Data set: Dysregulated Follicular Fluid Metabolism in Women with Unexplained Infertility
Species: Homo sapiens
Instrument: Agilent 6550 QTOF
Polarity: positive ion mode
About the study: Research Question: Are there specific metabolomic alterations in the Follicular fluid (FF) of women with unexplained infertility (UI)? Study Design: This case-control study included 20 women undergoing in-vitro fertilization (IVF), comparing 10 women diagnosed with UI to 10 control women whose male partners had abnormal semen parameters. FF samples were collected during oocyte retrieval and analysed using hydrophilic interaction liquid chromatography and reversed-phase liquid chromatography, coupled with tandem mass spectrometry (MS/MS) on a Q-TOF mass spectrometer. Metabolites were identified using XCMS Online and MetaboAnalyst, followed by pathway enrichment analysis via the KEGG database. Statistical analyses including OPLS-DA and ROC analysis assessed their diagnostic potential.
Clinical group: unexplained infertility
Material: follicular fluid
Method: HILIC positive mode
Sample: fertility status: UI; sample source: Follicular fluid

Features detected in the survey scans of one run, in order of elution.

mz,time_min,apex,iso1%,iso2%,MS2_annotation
118.0640,4.54,1.9e4,-,-,
144.0793,4.54,1.4e4,-,-,
146.0586,4.54,1.2e4,-,-,
552.3957,4.54,1.1e4,-,-,
592.4641,4.54,9.9e3,-,-,
524.3681,4.59,4.1e6,26,5,LPC 18:0; C26H54NO7P [M+H]+
544.3367,4.59,9.2e5,31,-,
546.3503,4.59,3.3e5,23,-,
568.3361,4.59,2.0e5,29,-,C30H51NO7P+
562.3228,4.59,1.3e5,23,9,
548.3641,4.59,4.4e4,28,-,
718.4257,4.59,2.9e4,37,-,
550.3811,4.59,2.8e4,33,-,
582.2909,4.59,2.6e4,29,22,
566.3188,4.59,2.4e4,27,-,
260.1831,4.59,1.4e4,-,-,
716.4088,4.59,1.0e4,47,-,
525.1898,4.59,9.8e3,-,-,
582.4180,4.59,9.6e3,-,-,
538.3817,4.59,8.2e3,-,-,
590.4496,4.59,7.3e3,-,-,
606.2943,4.59,7.2e3,-,-,
520.3366,4.66,2.4e6,27,-,LPC 18:2; C26H50NO7P [M+H]+
522.3520,4.66,1.9e6,25,-,LPC 18:1; C26H52NO7P [M+H]+
510.3517,4.66,8.9e4,26,8,
558.2911,4.66,6.6e4,25,-,
542.3177,4.66,6.1e4,-,-,
506.3558,4.66,5.2e4,26,-,
560.3062,4.66,5.1e4,26,-,
158.1160,4.66,3.9e4,11,-,
502.3244,4.66,2.4e4,-,-,
504.3390,4.66,2.2e4,26,-,
714.3947,4.66,9.1e3,41,-,
496.3382,4.71,1.1e7,38,6,LPC 16:0; C24H50NO7P [M+H]+
518.3187,4.71,4.8e5,23,-,C24H50NNaO7P+
534.2923,4.71,4.6e5,24,9,
991.6662,4.71,3.7e5,51,13,
478.3260,4.71,2.9e5,22,-,
494.3205,4.71,1.3e5,24,-,
508.3718,4.71,1.2e5,24,-,
104.1056,4.71,6.2e4,-,-,
459.2442,4.71,2.5e4,26,-,
554.3874,4.71,1.7e4,-,-,
475.2178,4.71,1.2e4,-,-,
511.3860,4.71,8.7e3,-,-,
482.3568,4.78,2.6e5,22,4,
468.3046,4.78,1.3e5,24,5,LPC 14:0; C22H46NO7P [M+H]+
690.3957,4.78,8.9e4,33,11,
482.3201,4.78,3.8e4,-,-,
576.2759,4.78,7.8e3,-,-,
412.2569,4.85,1.8e4,-,-,
423.1667,4.85,9.5e3,-,-,
349.0854,4.91,1.3e4,-,-,
592.3128,4.91,9.8e3,31,-,
251.0327,4.91,8.1e3,-,-,
426.2734,4.91,7.6e3,-,-,
126.1014,4.98,5.4e4,9,-,
341.2195,4.98,3.4e4,-,-,
197.1376,4.98,2.3e4,13,-,
213.1323,4.98,1.5e4,-,-,
135.0095,4.98,8.8e3,-,-,
540.3507,4.98,8.3e3,-,-,
144.1008,5.05,2.0e5,8,-,
302.1940,5.05,8.5e4,15,-,
159.0454,5.05,2.0e4,-,-,
156.1113,5.05,1.7e4,-,-,
455.2981,5.05,1.2e4,43,-,
471.0885,5.12,2.4e4,25,18,
512.3342,5.12,2.1e4,28,-,
263.1035,5.12,1.5e4,18,-,
227.1482,5.12,1.1e4,-,-,
589.2936,5.12,8.9e3,36,-,
218.0822,5.12,8.0e3,-,-,
617.3244,5.12,7.8e3,-,-,
413.2659,5.12,7.2e3,-,-,
342.2246,5.18,8.1e3,-,-,
548.2873,5.24,4.0e4,24,-,
252.1610,5.24,1.4e4,-,-,
118.0853,5.31,1.8e6,5,-,
515.3166,5.44,2.2e4,35,14,
543.3466,5.44,1.7e4,42,-,
479.0744,5.44,8.7e3,-,-,
596.3929,5.44,8.4e3,-,-,
568.3610,5.44,7.7e3,-,-,
405.0984,5.44,7.7e3,-,-,
640.4122,5.44,7.6e3,-,-,
455.1157,5.51,1.9e5,20,8,
504.2616,5.51,1.5e5,19,5,
328.1577,5.51,6.0e4,13,-,
573.3195,5.51,4.5e4,31,10,
463.1010,5.51,4.3e4,22,-,
361.0914,5.51,3.9e4,24,9,
601.3506,5.51,3.9e4,36,-,
454.1182,5.51,3.3e4,-,-,
675.1710,5.51,3.2e4,33,16,
275.1032,5.51,2.6e4,-,-,
683.1570,5.51,2.2e4,35,-,
204.0668,5.51,1.9e4,14,-,
462.1040,5.51,1.7e4,-,-,
421.2067,5.51,1.5e4,-,-,
469.1303,5.51,1.4e4,28,-,
311.1313,5.51,1.3e4,-,-,
674.1738,5.51,1.2e4,-,-,
682.1599,5.51,1.2e4,-,-,
793.3754,5.51,1.0e4,45,-,
821.4064,5.51,9.9e3,46,-,
295.1297,5.51,9.9e3,-,-,
432.1493,5.51,9.6e3,-,-,
572.3227,5.51,9.5e3,-,-,
366.1670,5.51,9.4e3,-,-,
326.1730,5.51,8.9e3,-,-,
289.1185,5.51,8.8e3,-,-,
309.1456,5.51,8.6e3,-,-,
600.3536,5.51,8.5e3,-,-,
360.0948,5.51,8.3e3,-,-,
416.2099,5.57,1.8e5,18,4,
333.1127,5.57,1.8e5,-,-,
297.1452,5.57,4.6e4,-,-,
212.0931,5.57,3.7e4,-,-,
283.1298,5.57,3.5e4,20,-,
240.1240,5.57,1.8e4,-,-,
368.1818,5.57,1.3e4,28,-,
160.1063,5.57,1.3e4,-,-,
174.1217,5.57,1.1e4,-,-,
121.0380,5.57,9.2e3,-,-,
437.1379,5.57,8.9e3,-,-,
267.1341,5.57,7.6e3,-,-,
509.2164,5.63,6.8e4,21,-,
138.0536,5.63,3.9e4,-,-,
537.3873,5.70,8.0e3,-,-,
449.2846,5.76,8.4e4,-,-,
363.2011,5.76,5.0e4,-,-,
427.3027,5.76,4.8e4,-,-,
498.3393,5.76,4.2e4,29,-,
283.2198,5.76,3.0e4,-,-,
326.2613,5.76,2.8e4,-,-,
434.2376,5.76,2.8e4,-,-,
276.2845,5.76,2.8e4,-,-,
406.2426,5.76,2.4e4,-,-,
477.2800,5.76,2.4e4,-,-,
397.2971,5.76,2.2e4,-,-,
541.3804,5.76,2.2e4,-,-,
354.2559,5.76,2.2e4,-,-,
347.3210,5.76,2.1e4,-,-,
243.2269,5.76,2.0e4,-,-,
534.3376,5.76,1.8e4,-,-,
569.3740,5.76,1.8e4,41,-,
255.2252,5.76,1.8e4,-,-,
512.3555,5.76,1.8e4,-,-,
304.2800,5.76,1.8e4,-,-,
314.2635,5.76,1.8e4,-,-,
233.2426,5.76,1.6e4,-,-,
311.2141,5.76,1.5e4,-,-,
190.2010,5.76,1.5e4,-,-,
437.2876,5.76,1.4e4,-,-,
212.1837,5.76,1.3e4,-,-,
200.1852,5.76,1.3e4,-,-,
315.2228,5.76,1.3e4,-,-,
451.2987,5.76,1.3e4,-,-,
357.3047,5.76,1.2e4,-,-,
577.3783,5.76,1.2e4,-,-,
522.3339,5.76,1.2e4,-,-,
508.3239,5.76,1.2e4,-,-,
394.2462,5.76,1.1e4,-,-,
147.1586,5.76,1.1e4,-,-,
268.1735,5.76,1.1e4,-,-,
261.2374,5.76,1.1e4,-,-,
531.1982,5.76,1.0e4,-,-,
286.2688,5.76,1.0e4,-,-,
583.3901,5.76,9.9e3,-,-,
553.3809,5.76,9.9e3,-,-,
271.2218,5.76,9.8e3,-,-,
225.1310,5.76,9.6e3,-,-,
375.3155,5.76,9.0e3,-,-,
382.2524,5.76,8.6e3,-,-,
328.2783,5.76,8.4e3,-,-,
385.2985,5.76,8.4e3,-,-,
465.2854,5.76,8.2e3,-,-,
603.3572,5.76,7.1e3,-,-,
465.1278,5.83,1.5e4,-,-,
443.1463,5.90,4.7e4,16,-,
437.1914,5.90,9.8e3,-,-,
421.1659,5.96,4.5e5,15,-,
333.1120,5.96,1.0e5,-,-,
120.0794,5.96,2.5e4,-,-,
164.9282,5.96,1.4e4,-,-,
204.1218,6.02,4.5e5,8,-,C9H18NO4+
245.0612,6.02,7.4e4,8,-,
399.1835,6.02,1.5e4,-,-,
328.1593,6.02,7.9e3,-,-,
416.2101,6.09,2.4e5,16,3,
455.1153,6.09,8.0e4,21,10,
573.3191,6.09,1.8e4,-,-,
454.1181,6.09,1.6e4,-,-,
437.1380,6.09,1.1e4,-,-,
276.0866,6.09,9.0e3,-,-,
266.1153,6.14,8.8e3,-,-,
361.0915,6.14,7.7e3,-,-,
451.2222,6.14,7.1e3,-,-,
118.0849,6.20,6.0e4,-,-,
224.1288,6.20,9.9e3,-,-,
309.1476,6.20,9.7e3,-,-,
289.0876,6.27,2.8e5,10,-,
460.2361,6.27,2.4e5,17,17,
146.0796,6.27,2.6e4,-,-,
393.1125,6.27,1.2e4,-,-,
443.2088,6.27,1.0e4,-,-,
332.1608,6.27,8.2e3,-,-,
481.1638,6.27,8.0e3,-,-,
267.1087,6.27,7.4e3,-,-,
377.1397,6.32,4.4e5,13,2,
465.1913,6.32,2.5e5,18,3,
372.1841,6.32,1.6e5,15,3,
279.1350,6.32,1.1e5,16,-,
113.1062,6.32,3.7e4,-,-,
334.1769,6.32,2.8e4,-,-,
362.1711,6.32,1.1e4,-,-,
562.3040,6.32,9.0e3,-,-,
680.3665,6.32,9.0e3,-,-,
487.1726,6.32,7.6e3,-,-,
297.1457,6.37,3.2e5,15,4,
283.1303,6.37,2.8e5,16,4,
212.0934,6.37,2.5e5,10,-,
336.1563,6.37,2.4e5,16,-,
350.1720,6.37,2.1e5,18,-,
185.1382,6.37,1.6e5,10,-,
352.1875,6.37,1.3e5,18,-,
320.1614,6.37,1.3e5,17,-,
368.1822,6.37,1.1e5,19,-,
423.2245,6.37,1.0e5,-,-,
265.1195,6.37,9.9e4,-,-,
421.2085,6.37,8.9e4,22,-,
199.1534,6.37,8.5e4,10,-,
397.2089,6.37,8.1e4,21,-,
407.1932,6.37,7.5e4,20,-,
169.1432,6.37,7.2e4,-,-,
326.1723,6.37,7.0e4,18,-,
391.1979,6.37,6.3e4,22,-,
405.2133,6.37,6.2e4,24,-,
242.1957,6.37,5.5e4,-,-,
494.2617,6.37,5.1e4,-,-,
128.1167,6.37,5.0e4,-,-,
468.2466,6.37,4.6e4,26,-,
256.1748,6.37,4.4e4,-,-,
228.1797,6.37,4.3e4,-,-,
439.2190,6.37,4.0e4,-,-,
411.2242,6.37,4.0e4,26,-,
476.2502,6.37,3.9e4,27,-,
171.1589,6.37,3.8e4,-,-,
240.1795,6.37,3.8e4,-,-,
240.1242,6.37,3.8e4,13,-,
448.2550,6.37,3.7e4,-,-,
281.1499,6.37,3.6e4,17,-,
114.1017,6.37,3.6e4,-,-,
407.2266,6.37,3.6e4,23,-,
364.1882,6.37,3.5e4,31,-,
482.2606,6.37,3.3e4,-,-,
270.1903,6.37,3.2e4,18,-,
355.1658,6.37,3.2e4,27,-,
492.2465,6.37,3.1e4,-,-,
377.2189,6.37,3.0e4,23,-,
340.1880,6.37,3.0e4,20,-,
313.2321,6.37,2.9e4,-,-,
464.2505,6.37,2.9e4,-,-,
450.2360,6.37,2.6e4,-,-,
157.1433,6.37,2.5e4,-,-,
437.2419,6.37,2.5e4,-,-,
299.2165,6.37,2.5e4,-,-,
478.2296,6.37,2.5e4,-,-,
366.2031,6.37,2.3e4,-,-,
435.2271,6.37,2.3e4,-,-,
354.2583,6.37,2.2e4,-,-,
176.0720,6.37,2.2e4,-,-,
519.2908,6.37,2.1e4,35,-,
246.1905,6.37,2.1e4,-,-,
305.1122,6.37,2.0e4,-,-,
462.2683,6.37,2.0e4,33,-,
189.1693,6.37,2.0e4,-,-,
547.2864,6.37,2.0e4,41,-,
419.1922,6.37,1.8e4,27,-,
254.1950,6.37,1.8e4,-,-,
433.2082,6.37,1.8e4,-,-,
535.2875,6.37,1.7e4,-,-,
478.2638,6.37,1.7e4,-,-,
553.2979,6.37,1.7e4,-,-,
311.1612,6.37,1.7e4,19,-,
311.2152,6.37,1.5e4,-,-,
521.2719,6.37,1.5e4,-,-,
175.1534,6.37,1.5e4,-,-,
256.2103,6.37,1.5e4,-,-,
533.2705,6.37,1.5e4,-,-,
247.1088,6.37,1.5e4,-,-,
260.2056,6.37,1.5e4,-,-,
234.0751,6.37,1.4e4,-,-,
116.1056,6.37,1.4e4,-,-,
368.2731,6.37,1.4e4,-,-,
636.3375,6.37,1.4e4,-,-,
490.2671,6.37,1.4e4,-,-,
213.1688,6.37,1.4e4,-,-,
317.2263,6.37,1.3e4,-,-,
348.1554,6.37,1.3e4,-,-,
508.2803,6.37,1.3e4,-,-,
325.2311,6.37,1.3e4,-,-,
384.2669,6.37,1.3e4,-,-,
451.2292,6.37,1.2e4,-,-,
388.1446,6.37,1.2e4,-,-,
324.1577,6.37,1.2e4,-,-,
327.2105,6.37,1.2e4,-,-,
331.2419,6.37,1.2e4,-,-,
551.3175,6.37,1.1e4,-,-,
419.2278,6.37,1.1e4,42,-,
533.3043,6.37,1.1e4,-,-,
606.3269,6.37,1.1e4,-,-,
156.1478,6.37,1.1e4,-,-,
549.3014,6.37,1.1e4,-,-,
592.3116,6.37,1.1e4,-,-,
111.0903,6.37,1.0e4,-,-,
327.2479,6.37,1.0e4,-,-,
590.3280,6.37,1.0e4,-,-,
382.1999,6.37,1.0e4,-,-,
183.1588,6.37,1.0e4,-,-,
367.2023,6.37,9.8e3,-,-,
284.2076,6.37,9.7e3,-,-,
380.2551,6.37,9.7e3,-,-,
258.1893,6.37,9.6e3,-,-,
344.1691,6.37,9.5e3,-,-,
506.2669,6.37,9.4e3,-,-,
504.2500,6.37,9.2e3,-,-,
490.2288,6.37,9.1e3,-,-,
356.2733,6.37,9.0e3,-,-,
201.1689,6.37,8.8e3,-,-,
518.2765,6.37,8.8e3,-,-,
285.2369,6.37,8.5e3,-,-,
425.2929,6.37,8.5e3,-,-,
353.2243,6.37,8.3e3,-,-,
226.1094,6.37,8.3e3,-,-,
256.1211,6.37,8.3e3,-,-,
474.2340,6.37,8.3e3,-,-,
370.2520,6.37,8.2e3,-,-,
301.2318,6.37,8.1e3,-,-,
446.2407,6.37,8.0e3,-,-,
158.1266,6.37,7.9e3,-,-,
272.2057,6.37,7.9e3,-,-,
618.3241,6.37,7.7e3,-,-,
403.1970,6.37,7.4e3,-,-,
431.1886,6.37,7.4e3,-,-,
329.2263,6.37,7.3e3,-,-,
439.3090,6.37,7.3e3,-,-,
549.2668,6.37,7.2e3,-,-,
398.2839,6.37,7.1e3,-,-,
354.1670,6.41,1.6e5,-,-,
116.0694,6.41,1.0e5,-,-,
322.1768,6.41,8.6e4,19,-,
379.1981,6.41,5.2e4,-,-,
393.2134,6.41,4.7e4,25,-,
409.2082,6.41,4.7e4,24,-,
452.2503,6.41,4.3e4,28,-,
425.2049,6.41,4.2e4,25,-,
395.2289,6.41,4.1e4,25,-,
466.2655,6.41,3.8e4,28,-,
363.2030,6.41,3.8e4,-,-,
338.1706,6.41,3.5e4,-,-,
236.1471,6.41,3.2e4,-,-,
537.3023,6.41,3.0e4,30,-,
480.2449,6.41,2.8e4,29,-,
523.2874,6.41,2.7e4,32,-,
436.2541,6.41,2.6e4,-,-,
539.2842,6.41,2.5e4,30,-,
434.2396,6.41,2.4e4,-,-,
365.2175,6.41,2.0e4,-,-,
565.2988,6.41,1.9e4,-,-,
409.2415,6.41,1.9e4,-,-,
507.2907,6.41,1.9e4,-,-,
255.1359,6.41,1.6e4,-,-,
608.3394,6.41,1.6e4,-,-,
286.1296,6.41,1.5e4,-,-,
505.2753,6.41,1.4e4,-,-,
351.2016,6.41,1.4e4,-,-,
480.2785,6.41,1.3e4,-,-,
491.2938,6.41,1.3e4,-,-,
510.2564,6.41,1.3e4,-,-,
410.2402,6.41,1.2e4,-,-,
551.2812,6.41,1.1e4,-,-,
521.3048,6.41,1.1e4,-,-,
161.1632,6.41,1.0e4,-,-,
477.2793,6.41,1.0e4,-,-,
562.3272,6.41,9.8e3,-,-,
592.3393,6.41,9.7e3,-,-,
406.2434,6.41,9.5e3,-,-,
481.2775,6.41,8.4e3,-,-,
420.2602,6.41,7.9e3,-,-,
579.3207,6.41,7.8e3,-,-,
576.3123,6.41,7.2e3,-,-,
308.1616,6.47,8.3e4,-,-,
383.2295,6.47,4.9e4,23,-,
454.2654,6.47,4.2e4,25,-,
422.2393,6.47,3.0e4,-,-,
493.2767,6.47,1.9e4,-,-,
496.2420,6.47,1.6e4,-,-,
438.2676,6.47,1.4e4,-,-,
